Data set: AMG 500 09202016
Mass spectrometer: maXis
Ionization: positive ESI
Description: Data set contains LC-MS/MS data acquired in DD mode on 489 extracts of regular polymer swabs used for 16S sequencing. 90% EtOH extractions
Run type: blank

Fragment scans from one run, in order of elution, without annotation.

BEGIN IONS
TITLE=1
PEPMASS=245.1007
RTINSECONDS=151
245.0983 100
229.0072 6
221.0069 6
210.9895 7
207.0520 4
199.0735 9
188.9261 3
134.9433 4
132.9609 6
117.0713 8
85.0979 5
END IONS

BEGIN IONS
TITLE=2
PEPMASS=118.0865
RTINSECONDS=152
118.0879 100
99.0446 11
98.9868 6
89.0252 11
87.0040 15
END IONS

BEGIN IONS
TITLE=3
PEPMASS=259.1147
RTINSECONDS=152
259.1145 100
234.9779 4
223.0450 5
205.1987 4
157.1203 4
149.0994 5
145.0205 4
144.9812 6
139.1174 4
127.0733 5
123.1218 6
117.0732 4
107.0478 5
99.0427 4
END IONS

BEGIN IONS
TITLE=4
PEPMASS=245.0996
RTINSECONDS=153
245.0982 100
234.0129 6
229.0101 6
226.1852 7
218.9503 6
213.9971 5
192.9127 6
185.1154 7
183.9925 6
172.0566 5
171.0558 6
167.0231 7
160.0597 7
124.1261 8
END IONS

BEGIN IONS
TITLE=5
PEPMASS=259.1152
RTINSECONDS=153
259.1154 100
257.2433 3
234.9861 4
209.0773 4
204.0613 5
199.1729 5
186.9893 4
185.0346 6
184.9853 3
174.9912 3
166.9500 10
113.0595 4
103.0765 10
END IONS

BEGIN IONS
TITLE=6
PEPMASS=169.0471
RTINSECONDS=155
169.0508 100
163.0054 12
153.1076 15
152.1031 15
151.0963 83
143.9960 9
137.0153 7
133.0849 19
125.1310 8
107.0726 8
107.0481 9
99.0451 15
95.0812 9
89.0589 42
END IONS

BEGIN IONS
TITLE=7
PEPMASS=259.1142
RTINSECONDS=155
259.1169 100
213.0701 5
209.0739 6
200.2008 6
200.1669 5
197.0512 5
194.0954 7
183.0412 13
179.9788 9
163.0261 5
145.1193 6
120.0781 6
103.0727 6
84.9615 6
END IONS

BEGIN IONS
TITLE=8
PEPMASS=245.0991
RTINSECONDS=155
245.0999 100
236.0929 5
222.8933 7
219.9418 5
209.1936 5
199.1078 8
183.1741 6
181.0582 8
165.9376 6
159.0835 6
156.0591 6
137.0097 5
111.0779 5
85.1048 8
END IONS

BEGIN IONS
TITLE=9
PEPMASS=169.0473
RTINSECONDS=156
169.0491 68
154.0636 5
152.0962 11
151.0961 100
144.9846 4
134.0091 4
133.0839 10
120.9142 7
107.0661 4
99.0865 8
90.0624 5
89.0583 34
END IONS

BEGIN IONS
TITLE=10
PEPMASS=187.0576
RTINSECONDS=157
187.0547 100
181.9624 15
181.9395 9
181.1268 14
176.9834 8
149.9807 5
145.1220 7
141.0525 7
133.9597 10
118.9714 11
85.0676 7
END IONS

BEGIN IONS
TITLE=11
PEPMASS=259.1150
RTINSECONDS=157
259.1149 100
257.1008 3
243.0260 3
241.2143 4
241.1747 3
241.1152 6
240.2281 3
214.1618 3
186.1017 4
184.9908 4
136.0908 3
120.9436 5
119.0010 3
113.0834 4
END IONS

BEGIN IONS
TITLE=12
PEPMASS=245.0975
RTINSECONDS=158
245.0998 100
235.1210 6
215.0217 4
195.9835 7
193.0367 7
191.0190 10
183.1668 7
171.1189 8
169.0401 6
166.0582 8
165.0557 5
162.9676 7
144.1091 6
85.1006 8
END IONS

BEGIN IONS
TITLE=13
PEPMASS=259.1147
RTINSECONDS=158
259.1140 100
254.0782 3
213.0544 4
213.0236 3
201.0225 3
196.0941 4
188.9265 5
187.1871 4
154.9092 5
133.0740 5
121.1030 4
103.0752 6
87.0429 5
84.0883 4
END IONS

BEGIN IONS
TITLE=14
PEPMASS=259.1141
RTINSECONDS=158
259.1161 100
257.2490 5
236.0114 4
226.0695 7
215.1055 4
215.0769 4
199.1723 4
194.1992 4
181.0384 6
175.8971 4
167.0230 4
149.0088 6
147.0079 4
100.9900 4
END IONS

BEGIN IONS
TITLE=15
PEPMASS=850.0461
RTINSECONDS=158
850.0538 17
808.9863 6
807.9980 100
676.9938 5
675.9819 9
655.9713 6
543.9572 7
339.9399 5
319.9432 4
248.9164 6
246.9270 10
245.9384 10
166.9573 5
154.9991 5
END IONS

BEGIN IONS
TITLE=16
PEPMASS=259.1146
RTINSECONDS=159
259.1154 100
243.1610 3
240.9995 3
224.1558 3
214.0799 3
205.0428 3
201.0669 3
199.1648 3
187.0337 3
181.1536 3
153.0085 2
145.0193 3
136.9384 2
112.0530 2
END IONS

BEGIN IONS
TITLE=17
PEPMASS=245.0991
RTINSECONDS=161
245.0988 100
243.1222 3
229.1531 6
226.2223 5
223.0780 4
194.9976 4
185.1828 3
184.1724 3
173.0120 4
155.9969 3
148.0535 3
145.0360 3
115.0747 4
80.9473 4
END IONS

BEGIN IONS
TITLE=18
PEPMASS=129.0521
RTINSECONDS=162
129.0510 100
114.9729 7
97.0073 6
92.9847 6
84.9642 9
END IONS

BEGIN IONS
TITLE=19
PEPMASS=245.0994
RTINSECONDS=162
245.0986 100
210.0517 5
209.1463 4
208.2149 3
198.9784 5
177.0052 4
171.0819 3
103.1077 2
103.0432 6
END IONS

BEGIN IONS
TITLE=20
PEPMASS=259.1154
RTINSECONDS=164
259.1153 100
252.9562 5
230.0931 7
213.1487 5
208.9553 4
198.1896 5
196.8914 5
195.0195 5
181.1605 7
139.1099 7
130.0910 4
113.0610 4
95.0884 6
79.0502 5
END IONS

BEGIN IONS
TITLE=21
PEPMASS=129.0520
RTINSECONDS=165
129.0517 100
120.9981 9
118.9682 10
113.0343 10
112.0360 4
88.9484 11
86.0175 7
84.9593 10
83.0862 10
END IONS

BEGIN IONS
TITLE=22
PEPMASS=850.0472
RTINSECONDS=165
850.0447 10
810.0219 4
809.0096 12
807.9996 100
693.9967 5
675.9780 13
656.9731 4
431.9520 4
247.9360 4
246.9153 4
245.9366 12
230.9237 4
212.9154 4
169.1066 4
END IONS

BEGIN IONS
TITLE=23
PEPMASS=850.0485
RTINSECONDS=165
809.0005 15
807.9970 100
765.9203 4
693.9957 8
675.9708 6
431.9470 4
324.9360 4
319.9372 5
315.9427 6
299.9305 6
270.9316 5
266.9232 4
245.9338 10
243.9449 4
END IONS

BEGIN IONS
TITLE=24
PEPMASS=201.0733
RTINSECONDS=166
201.0716 100
197.1859 3
193.9842 5
189.1928 2
176.9748 6
164.9255 5
153.9517 8
139.9749 5
138.0971 8
87.0300 6
END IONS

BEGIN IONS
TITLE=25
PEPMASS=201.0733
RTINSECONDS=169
201.0727 100
198.1544 3
193.0042 2
179.0995 3
176.9786 2
174.9924 3
174.1837 2
154.1261 2
120.9592 2
105.0383 3
101.0564 2
87.0315 8
81.0739 3
79.0559 2
END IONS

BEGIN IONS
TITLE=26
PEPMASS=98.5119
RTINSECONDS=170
96.0102 100
95.0140 18
88.9531 8
88.0216 14
87.0057 9
END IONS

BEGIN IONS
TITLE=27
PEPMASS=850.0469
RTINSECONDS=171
850.0438 12
809.0117 13
807.9985 100
765.9551 5
675.9832 11
543.9670 4
431.9506 4
359.9473 7
247.9291 4
245.9362 8
244.9227 5
243.9408 12
175.9835 4
149.0948 4
END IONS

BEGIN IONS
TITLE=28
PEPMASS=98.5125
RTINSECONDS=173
96.0090 77
91.9472 12
87.0041 100
END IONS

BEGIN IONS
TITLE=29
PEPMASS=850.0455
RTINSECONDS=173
850.0474 7
809.0021 27
807.9990 100
676.9826 10
675.9872 13
543.9474 7
359.9464 9
319.9313 6
246.9187 7
243.9388 9
234.9631 6
233.9796 6
185.9459 11
182.9663 8
END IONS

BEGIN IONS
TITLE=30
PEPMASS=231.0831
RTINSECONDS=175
231.0827 100
224.8130 2
213.1691 3
212.1618 7
209.9757 4
209.0257 7
195.1333 3
185.0356 3
184.0713 3
179.1120 3
173.0845 4
163.1509 5
141.0002 3
123.1163 4
END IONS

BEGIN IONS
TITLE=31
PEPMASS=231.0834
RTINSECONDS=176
231.0855 100
227.0478 5
207.0522 4
194.8717 7
176.9765 6
171.0626 5
166.1286 4
150.0684 6
135.1208 8
133.9664 3
113.9639 5
109.0746 4
99.0798 6
83.0865 3
END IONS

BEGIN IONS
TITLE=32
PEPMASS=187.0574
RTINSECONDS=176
187.0582 100
184.1762 8
181.9702 11
181.1249 16
163.1194 12
162.0894 13
145.0959 4
141.1289 11
141.0502 10
121.0671 8
118.8919 12
85.0618 10
END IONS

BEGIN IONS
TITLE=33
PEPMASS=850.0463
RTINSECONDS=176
850.0470 13
808.9999 12
808.0792 4
807.9988 100
675.9843 16
563.9747 5
357.9544 3
348.9721 3
299.9274 3
250.9214 4
246.9214 4
245.9384 5
215.9669 4
175.9898 5
END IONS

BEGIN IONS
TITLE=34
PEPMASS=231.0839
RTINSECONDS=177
231.0830 100
229.0374 5
227.0916 4
214.1368 5
213.9195 6
212.2099 5
205.0389 5
197.1255 5
192.0194 6
191.0325 5
187.1349 5
185.1750 7
173.0759 16
121.0887 5
END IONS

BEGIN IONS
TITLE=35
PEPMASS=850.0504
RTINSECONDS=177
850.0496 22
808.9995 18
808.0028 100
675.9768 9
655.9887 9
449.9552 8
431.9507 6
268.9239 8
257.9455 7
248.9196 7
247.9336 6
246.9216 12
245.9363 15
243.9414 8
END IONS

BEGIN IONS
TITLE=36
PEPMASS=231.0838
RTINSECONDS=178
231.0826 100
225.0670 4
215.2121 3
209.0325 4
197.0980 5
178.0763 4
177.1679 3
173.0759 5
140.9969 4
139.1110 3
133.0401 4
125.1298 3
109.0652 3
81.0668 3
END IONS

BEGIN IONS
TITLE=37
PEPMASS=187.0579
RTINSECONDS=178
187.0570 100
182.1271 12
181.1256 9
175.9705 8
169.0915 11
164.1232 7
163.1148 14
145.1058 9
127.0958 12
113.1007 11
80.9473 9
76.0263 11
END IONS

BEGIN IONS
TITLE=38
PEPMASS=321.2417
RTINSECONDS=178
321.2409 100
319.2218 46
310.9111 8
286.1346 8
271.1353 11
202.1176 7
199.1616 7
177.0697 8
171.0610 9
167.1430 7
167.1061 11
122.0619 7
103.0282 10
80.9470 8
END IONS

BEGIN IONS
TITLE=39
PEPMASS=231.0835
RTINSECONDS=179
231.0816 100
225.0626 9
214.1038 5
208.9342 5
195.1340 6
187.0952 6
185.0420 5
173.0558 5
169.1155 7
153.1295 5
145.0563 6
141.0411 6
115.9986 5
103.0755 7
END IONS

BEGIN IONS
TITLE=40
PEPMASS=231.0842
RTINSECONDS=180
231.0817 100
210.1332 5
206.1276 6
197.1534 6
191.1806 7
189.1179 6
185.0753 6
175.0320 6
173.0777 9
171.8086 4
169.1039 4
152.9882 4
141.0468 5
103.0747 5
END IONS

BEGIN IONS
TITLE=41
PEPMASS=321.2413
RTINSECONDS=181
321.2395 100
319.2241 84
295.1230 6
295.0967 9
277.1749 6
263.8831 6
234.9896 8
218.9369 7
209.0292 11
175.1485 8
171.1379 11
155.0201 6
153.0591 10
153.0255 9
END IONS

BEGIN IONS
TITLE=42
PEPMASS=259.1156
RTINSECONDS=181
259.1165 100
257.1586 7
241.1995 6
231.9379 9
213.0721 10
203.0684 6
185.0413 8
156.1451 5
153.1006 9
147.0468 6
145.0981 5
98.1055 5
96.9954 5
85.1006 5
END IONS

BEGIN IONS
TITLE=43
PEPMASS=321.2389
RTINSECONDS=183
321.2410 100
319.2293 42
312.0302 5
302.2539 5
273.1806 6
225.1850 5
195.0200 5
173.0818 6
172.0711 7
166.0060 5
138.1344 7
130.0895 5
124.1187 5
99.0441 9
END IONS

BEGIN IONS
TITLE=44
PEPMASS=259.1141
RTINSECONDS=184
259.1160 100
257.0848 5
242.2237 7
241.0619 5
230.2149 5
203.1672 5
190.9608 5
187.0293 5
185.9633 5
181.1545 5
167.0493 7
145.1028 5
137.0635 5
85.0633 6
END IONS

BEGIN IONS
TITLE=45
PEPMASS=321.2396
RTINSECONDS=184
321.2383 100
319.2242 41
319.1859 3
319.1356 7
303.2313 6
302.0430 5
299.9112 5
263.2581 3
248.1574 4
173.0774 3
171.0494 5
168.0245 4
143.0802 3
93.0675 3
END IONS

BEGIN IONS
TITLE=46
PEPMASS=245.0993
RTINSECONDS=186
245.1009 100
232.9833 5
227.1847 8
226.1820 13
209.1871 4
191.0264 6
186.1111 6
176.0950 6
163.1476 5
149.0104 5
124.0872 4
109.1023 4
95.0477 6
83.0847 4
END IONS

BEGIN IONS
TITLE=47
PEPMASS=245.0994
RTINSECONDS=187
245.0997 100
240.0847 5
232.1534 6
215.0239 7
211.1697 6
201.0754 8
192.1015 8
175.9877 8
169.2119 7
155.0172 7
139.1110 8
118.0487 9
89.0781 6
81.0703 10
END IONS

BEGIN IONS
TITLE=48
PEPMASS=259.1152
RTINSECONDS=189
259.1165 100
256.8588 5
240.2351 7
207.1151 7
205.1479 4
193.9473 6
187.0261 6
186.1087 4
181.0358 5
167.0242 4
145.0516 5
141.1608 5
89.0579 7
83.0850 5
END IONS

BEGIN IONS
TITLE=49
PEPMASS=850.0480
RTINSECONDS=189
850.0516 16
810.0038 4
809.0059 16
808.0024 100
765.9693 4
693.9918 5
675.9669 5
543.9633 4
391.9344 4
299.9382 5
248.9184 6
246.9245 7
245.9383 9
243.9390 4
END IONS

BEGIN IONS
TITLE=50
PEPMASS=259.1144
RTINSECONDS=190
259.1147 100
228.8103 10
223.0420 5
222.2345 5
199.1622 8
198.2196 5
177.1640 4
165.1608 5
165.0901 5
155.1418 5
149.0397 5
123.0781 6
97.0621 5
83.0861 5
END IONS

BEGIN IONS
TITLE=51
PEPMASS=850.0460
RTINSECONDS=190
809.0005 18
808.0044 100
695.9852 5
675.9776 9
670.8245 4
655.9757 5
451.9512 5
431.9459 4
299.9206 4
248.9169 8
246.9233 6
245.9382 14
182.9729 4
119.0835 4
END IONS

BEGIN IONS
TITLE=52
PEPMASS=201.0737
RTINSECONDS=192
201.0734 100
198.0339 3
194.9891 3
183.1423 6
178.1149 3
176.9838 4
163.0193 2
153.0091 2
149.0159 2
128.9497 3
114.9708 6
97.1004 3
97.0566 3
87.0331 6
END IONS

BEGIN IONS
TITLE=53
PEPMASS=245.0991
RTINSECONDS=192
245.0996 100
228.2305 13
226.1842 12
225.0062 7
200.1339 10
191.1757 7
185.1317 13
163.0259 7
161.1288 8
159.0302 7
137.1335 8
123.1199 12
106.0724 7
98.9848 13
END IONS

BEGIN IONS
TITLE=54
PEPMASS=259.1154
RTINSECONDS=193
259.1148 100
228.0186 6
213.0742 4
204.9975 8
197.1479 6
167.1455 8
159.1196 6
147.1187 14
145.1026 8
135.1161 5
133.0948 5
132.0919 6
99.0804 6
81.0690 5
END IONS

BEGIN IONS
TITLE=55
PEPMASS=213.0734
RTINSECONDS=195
213.0741 100
201.1291 6
195.1241 17
188.9736 6
185.0125 6
177.1657 8
169.0290 6
149.9415 10
135.1145 11
133.0835 14
129.0452 7
121.1027 7
93.0799 7
89.0592 13
END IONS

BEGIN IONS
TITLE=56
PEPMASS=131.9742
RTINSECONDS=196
131.9721 100
122.0170 32
114.9632 15
114.0560 13
113.9619 36
99.0041 14
90.9495 26
87.0447 50
86.0613 30
75.1000 16
END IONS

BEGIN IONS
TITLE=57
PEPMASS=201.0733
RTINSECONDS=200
201.0729 100
190.1203 4
183.1378 6
182.0414 3
179.0965 5
178.9806 4
174.1883 5
132.0110 6
126.0468 4
114.9719 8
105.0677 4
95.0887 5
87.0307 7
83.0695 5
END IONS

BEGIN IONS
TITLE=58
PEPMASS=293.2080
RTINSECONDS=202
293.2077 100
291.1916 44
275.2038 22
261.1301 11
251.0200 14
237.1913 14
225.1944 16
216.1288 14
171.1375 12
155.1056 12
142.9693 11
141.1274 19
138.9916 14
85.0609 11
END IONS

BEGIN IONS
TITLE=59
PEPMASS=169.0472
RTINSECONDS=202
169.0469 82
152.0989 6
151.0965 100
144.9858 4
137.0263 3
133.0868 5
126.9927 9
126.0779 12
109.0917 12
89.0616 5
79.0554 8
END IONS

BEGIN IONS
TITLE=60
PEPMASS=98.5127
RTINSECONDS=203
96.0094 100
90.9453 7
88.0218 23
87.9461 4
87.0051 55
END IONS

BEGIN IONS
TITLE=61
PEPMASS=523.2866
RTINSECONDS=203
523.2875 100
521.3058 5
507.5018 8
464.2643 4
463.2713 11
451.4825 4
403.2478 10
341.2009 4
333.2044 4
186.1082 3
147.1178 5
145.0992 4
127.0770 5
119.0767 4
END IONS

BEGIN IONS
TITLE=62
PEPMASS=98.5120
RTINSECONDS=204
96.0094 100
92.0839 6
90.9700 3
88.0208 6
87.0026 35
78.9984 9
END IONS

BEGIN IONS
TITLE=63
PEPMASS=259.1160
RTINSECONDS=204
259.1131 100
244.1350 4
239.2026 4
195.1010 5
192.1427 5
175.0906 5
175.0554 5
173.1332 5
168.0517 4
145.1260 4
129.0975 6
112.1213 4
111.0792 4
108.0814 6
END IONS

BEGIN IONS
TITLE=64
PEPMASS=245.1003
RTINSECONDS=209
245.1015 100
227.1080 9
221.1542 8
221.0135 8
220.1375 9
209.1877 7
192.1800 7
191.1746 12
189.1735 9
180.1848 7
146.0679 7
142.9781 7
134.9983 15
126.0329 11
END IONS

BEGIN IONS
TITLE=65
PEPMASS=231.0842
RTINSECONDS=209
231.0848 100
229.1956 6
223.1276 10
221.0695 6
207.0549 6
203.9354 9
188.9740 6
188.0602 6
177.0117 9
129.0531 6
126.0469 7
113.0356 9
107.0842 10
100.9926 7
END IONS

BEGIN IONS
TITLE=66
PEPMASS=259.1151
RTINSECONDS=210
259.1143 100
230.2621 8
205.1957 7
201.0944 5
198.1822 4
189.0941 7
177.9800 6
173.0893 5
161.1008 5
147.1085 5
143.0813 5
135.0465 5
98.1057 7
95.0852 4
END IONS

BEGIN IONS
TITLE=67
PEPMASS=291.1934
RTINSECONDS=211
291.1921 100
233.1892 10
227.1993 21
173.1362 5
171.1366 7
165.1252 5
153.1274 8
137.0961 5
129.0113 6
123.1158 5
102.0782 5
97.1066 7
97.0637 7
81.0327 7
END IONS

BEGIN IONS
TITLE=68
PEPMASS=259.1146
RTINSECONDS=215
259.1173 100
240.2697 20
240.2107 8
230.0906 6
223.1609 5
222.1898 6
215.0895 6
199.1616 5
155.1368 7
154.1282 5
153.0081 6
117.0876 5
101.0584 5
85.1023 5
END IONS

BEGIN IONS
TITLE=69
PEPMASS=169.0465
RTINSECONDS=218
169.0467 57
161.9796 4
152.1015 5
151.0981 100
149.9870 10
112.0573 9
89.0604 13
END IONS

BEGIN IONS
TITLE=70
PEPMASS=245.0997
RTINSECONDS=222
245.0989 100
243.1182 6
209.1978 7
203.8803 6
196.9271 7
193.0748 7
186.1567 6
183.1751 5
169.1202 8
167.1453 5
159.0711 6
149.1310 5
83.0842 6
81.0696 5
END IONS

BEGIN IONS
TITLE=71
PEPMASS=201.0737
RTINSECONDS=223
201.0729 100
186.0531 4
176.9654 8
161.1052 5
159.1371 4
156.9834 7
136.1156 4
133.0948 3
127.0271 6
87.0308 10
END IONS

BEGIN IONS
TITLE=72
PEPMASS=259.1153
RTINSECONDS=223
259.1149 100
251.1324 7
240.1443 6
238.9948 6
233.2182 6
225.1422 7
218.8662 7
213.0725 6
199.1608 6
173.2000 7
165.1579 6
121.1038 7
101.0952 8
83.0879 9
END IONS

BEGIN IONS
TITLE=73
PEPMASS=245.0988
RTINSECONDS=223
245.0990 100
230.1439 3
226.1248 4
209.1930 5
190.9598 6
176.0958 3
174.0435 4
156.1007 5
155.9752 4
139.9784 4
134.0781 3
124.0872 3
88.0146 4
81.0683 11
END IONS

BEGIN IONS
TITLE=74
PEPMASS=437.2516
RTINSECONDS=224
437.2539 100
435.2678 5
435.2236 5
377.2279 9
377.1920 5
370.9471 4
251.1560 5
214.0525 4
187.1560 3
135.1115 4
119.0860 4
111.0833 4
107.0847 5
81.0699 4
END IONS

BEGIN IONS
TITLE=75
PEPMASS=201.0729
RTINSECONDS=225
201.0708 100
186.9958 4
184.1748 5
177.9464 4
168.0910 5
165.1616 4
163.0305 5
155.9738 11
149.1294 7
132.9545 3
116.1052 4
109.1028 4
107.0898 4
87.0324 7
END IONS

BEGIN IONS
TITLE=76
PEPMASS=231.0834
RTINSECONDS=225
231.0828 100
215.1359 13
212.2397 9
212.2092 13
198.0103 10
196.1209 12
188.9485 10
185.0728 21
165.0079 11
163.0113 12
152.0567 8
148.0197 9
147.0060 11
119.0616 10
END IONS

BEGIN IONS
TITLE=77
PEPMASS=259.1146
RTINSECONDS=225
259.1158 100
241.2109 4
226.1530 4
223.2108 4
211.2048 4
163.0254 4
147.0316 4
139.1459 4
121.1019 4
109.1004 4
100.0495 4
95.0839 4
83.0882 5
83.0501 5
END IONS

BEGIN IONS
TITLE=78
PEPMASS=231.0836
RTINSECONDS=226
231.0838 100
221.0759 6
201.0703 6
192.0696 9
185.0805 8
179.1176 9
178.1257 6
177.8299 15
156.0664 9
137.0818 6
129.0720 9
125.1013 8
119.0874 7
89.0496 6
END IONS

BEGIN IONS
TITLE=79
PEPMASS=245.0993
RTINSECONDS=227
245.1001 100
243.2859 8
243.0817 9
227.0513 4
221.1497 10
209.1862 7
207.0602 7
203.9727 5
192.1809 4
147.1203 5
124.0862 10
115.0764 5
92.0594 5
81.0661 6
END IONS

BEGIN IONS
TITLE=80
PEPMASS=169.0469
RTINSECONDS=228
169.0451 58
155.0982 16
152.1012 12
151.0965 100
149.0089 7
142.0841 11
129.9316 9
127.1261 10
107.0688 7
107.0503 11
89.0579 14
85.0253 7
79.0471 14
END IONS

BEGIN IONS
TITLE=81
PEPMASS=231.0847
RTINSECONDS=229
231.0826 100
185.0783 8
181.0341 6
160.9205 13
147.0631 7
129.0555 9
123.1160 12
87.0509 12
84.0410 8
END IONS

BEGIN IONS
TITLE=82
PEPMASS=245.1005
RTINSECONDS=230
245.0990 100
226.1597 5
226.0740 6
209.1503 5
199.0559 5
184.1705 5
173.1341 5
153.0458 7
148.9902 6
123.1169 7
109.0994 7
98.0695 8
85.1001 5
84.9601 5
END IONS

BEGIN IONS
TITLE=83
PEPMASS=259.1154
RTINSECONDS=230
259.1120 100
257.2657 7
241.2196 6
239.2481 6
223.1958 5
205.2014 12
184.1800 6
183.1075 6
172.0860 6
152.0733 5
135.1089 8
132.0562 5
120.0891 5
80.0584 7
END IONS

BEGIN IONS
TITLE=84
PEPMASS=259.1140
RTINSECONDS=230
259.1166 100
240.2680 9
216.0503 5
205.9296 5
201.0488 6
141.1299 5
125.0989 9
121.0996 5
120.0435 5
105.0743 5
101.0758 5
98.1051 5
95.0885 10
83.0836 6
END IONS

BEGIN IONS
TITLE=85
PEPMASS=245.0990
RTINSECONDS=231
245.0977 100
243.2382 8
243.1313 7
225.0658 7
212.1461 6
209.1416 8
209.0160 9
189.1626 16
179.1755 9
146.0977 6
121.0974 7
119.0871 8
107.0857 7
85.0971 8
END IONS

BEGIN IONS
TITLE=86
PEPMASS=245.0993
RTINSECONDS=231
245.0995 100
225.2184 7
218.0685 5
212.1527 4
191.1792 13
175.1107 7
152.9896 7
151.1111 6
151.0020 6
115.0752 7
97.0626 9
83.0884 8
END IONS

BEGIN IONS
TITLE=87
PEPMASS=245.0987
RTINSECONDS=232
245.0990 100
235.1108 14
227.1432 9
198.1311 9
154.0530 12
149.1334 6
124.0882 8
121.0696 9
116.9714 9
100.9743 8
99.0424 8
86.1073 10
83.0891 9
81.0726 22
END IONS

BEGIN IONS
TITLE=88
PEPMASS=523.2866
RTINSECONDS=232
523.2911 100
521.3287 15
521.2709 6
463.2718 11
403.2527 9
293.2071 7
227.2017 8
184.0730 9
178.1683 6
133.0983 8
109.1027 9
107.0791 7
93.0713 9
91.0533 6
END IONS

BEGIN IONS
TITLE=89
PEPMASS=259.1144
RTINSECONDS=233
259.1147 100
257.1078 6
251.9418 3
240.2666 5
236.0026 4
235.1268 4
215.1763 2
197.0996 3
183.1667 4
167.0450 3
123.0967 4
95.0914 4
87.0423 6
END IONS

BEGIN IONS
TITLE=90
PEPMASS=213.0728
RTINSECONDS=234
213.0721 100
196.1779 8
195.1764 13
195.1198 33
180.1192 8
177.0046 7
159.1236 10
151.0952 11
135.1180 11
129.0505 14
126.0459 9
107.0756 7
85.0905 9
81.0683 12
END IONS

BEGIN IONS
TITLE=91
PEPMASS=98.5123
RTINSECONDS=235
97.0117 9
96.0089 91
87.0055 100
END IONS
